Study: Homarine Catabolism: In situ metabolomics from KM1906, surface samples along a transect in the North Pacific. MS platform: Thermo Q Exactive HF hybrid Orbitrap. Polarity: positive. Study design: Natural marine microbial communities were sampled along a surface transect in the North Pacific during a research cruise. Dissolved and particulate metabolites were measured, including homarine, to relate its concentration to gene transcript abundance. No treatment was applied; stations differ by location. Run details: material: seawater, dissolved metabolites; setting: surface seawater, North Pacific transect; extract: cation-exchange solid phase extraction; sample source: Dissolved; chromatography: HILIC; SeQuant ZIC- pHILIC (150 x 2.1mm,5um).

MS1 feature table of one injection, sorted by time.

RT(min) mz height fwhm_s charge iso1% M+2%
3.37 152.034 1.8e4 30 - - -
3.37 104.107 1.6e4 22 - - -
3.38 143.107 1.9e4 42 - - -
3.40 135.055 5.6e4 22 - - -
3.40 144.927 2.1e4 45 - - -
3.40 160.133 1.6e4 18 - - -
3.42 126.046 3.4e4 5 - - -
3.42 225.134 1.9e4 33 - - -
3.42 288.253 1.8e4 10 - - -
3.42 168.065 1.8e4 19 - - -
3.42 81.070 1.6e4 5 - - -
3.43 399.394 1.7e4 7 - - -
3.45 288.113 2.0e4 11 - - -
3.45 302.305 1.9e4 16 - - -
3.46 150.055 5.9e4 64 - - -
3.46 343.154 2.0e4 7 - - -
3.46 165.139 1.7e4 8 - - -
3.46 552.871 1.7e4 7 - - -
3.48 126.046 5.2e4 4 - - -
3.48 126.055 3.9e4 26 - - -
3.48 105.034 2.4e4 40 - - -
3.48 183.169 2.2e4 94 - - -
3.48 227.201 1.9e4 22 - - -
3.48 251.223 1.8e4 7 - - -
3.48 102.055 1.6e4 13 - - -
3.49 148.039 2.1e4 51 - - -
3.49 128.082 1.9e4 45 - - -
3.49 218.936 1.6e4 7 - - -
3.51 278.903 2.4e4 36 - - -
3.51 122.043 2.0e4 32 - - -
3.51 173.128 1.8e4 12 - - -
3.51 218.211 1.8e4 9 - - -
3.51 273.253 1.8e4 10 - - -
3.51 153.077 1.7e4 30 - - -
3.52 145.097 2.8e4 37 - - -
3.52 130.006 2.7e4 19 - - -
3.52 128.064 1.9e4 19 - - -
3.52 227.212 1.7e4 49 - - -
3.52 239.149 1.6e4 14 - - -
3.54 150.112 4.7e4 16 - - -
3.54 239.128 2.1e4 106 - - -
3.54 432.238 1.9e4 24 - - -
3.54 175.108 1.6e4 13 - - -
3.56 162.076 2.5e4 26 - - -
3.56 191.045 2.1e4 53 - - -
3.56 157.086 2.0e4 30 - - -
3.56 371.327 2.0e4 8 - - -
3.56 228.123 1.7e4 35 - - -
3.56 144.102 1.6e4 6 - - -
3.56 158.096 1.6e4 5 - - -
3.57 127.112 1.7e4 6 - - -
3.57 428.276 1.6e4 31 - - -
3.59 101.079 2.4e4 14 - - -
3.59 104.107 2.0e4 7 - - -
3.59 173.092 2.0e4 7 - - -
3.59 208.934 1.9e4 75 - - -
3.59 278.211 1.8e4 9 - - -
3.59 196.080 1.7e4 9 - - -
3.60 93.045 5.1e4 41 - - -
3.60 253.061 2.0e4 14 - - -
3.60 709.515 1.9e4 50 - - -
3.62 411.109 4.3e4 27 - - -
3.62 438.379 2.5e4 40 - - -
3.62 246.243 2.2e4 46 - - -
3.63 126.046 1.2e5 35 - - -
3.63 273.975 2.7e4 13 - - -
3.63 160.133 1.9e4 8 - - -
3.63 174.074 1.8e4 7 - - -
3.65 315.002 3.6e4 12 - - -
3.65 111.044 2.5e4 33 - - -
3.65 230.045 1.9e4 11 - - -
3.65 181.014 1.9e4 15 - - -
3.65 233.186 1.8e4 32 - - -
3.65 99.064 1.6e4 16 - - -
3.66 101.108 2.1e4 59 - - -
3.66 265.061 1.9e4 6 - - -
3.66 105.070 1.8e4 28 - - -
3.66 136.112 1.8e4 29 - - -
3.66 229.118 1.8e4 19 - - -
3.66 187.050 1.6e4 11 - - -
3.68 246.134 2.4e4 37 - - -
3.68 222.112 2.0e4 21 - - -
3.68 117.068 1.9e4 19 - - -
3.68 180.982 1.9e4 23 - - -
3.68 161.092 1.7e4 14 - - -
3.69 190.964 3.6e4 19 - - -
3.69 151.112 2.3e4 119 - - -
3.69 81.070 1.6e4 9 - - -
3.69 460.269 1.6e4 29 - - -
3.71 175.050 5.1e4 57 - - -
3.71 166.050 4.7e4 49 - - -
3.71 117.111 2.4e4 57 - - -
3.71 381.384 1.6e4 8 - - -
3.72 129.050 2.8e4 35 - - -
3.72 185.117 1.7e4 40 - - -
3.72 334.310 1.6e4 5 - - -
3.72 170.045 1.6e4 19 - - -
3.74 130.053 7.1e4 20 - - -
3.74 188.966 2.9e4 22 - - -
3.74 113.060 2.6e4 9 - - -
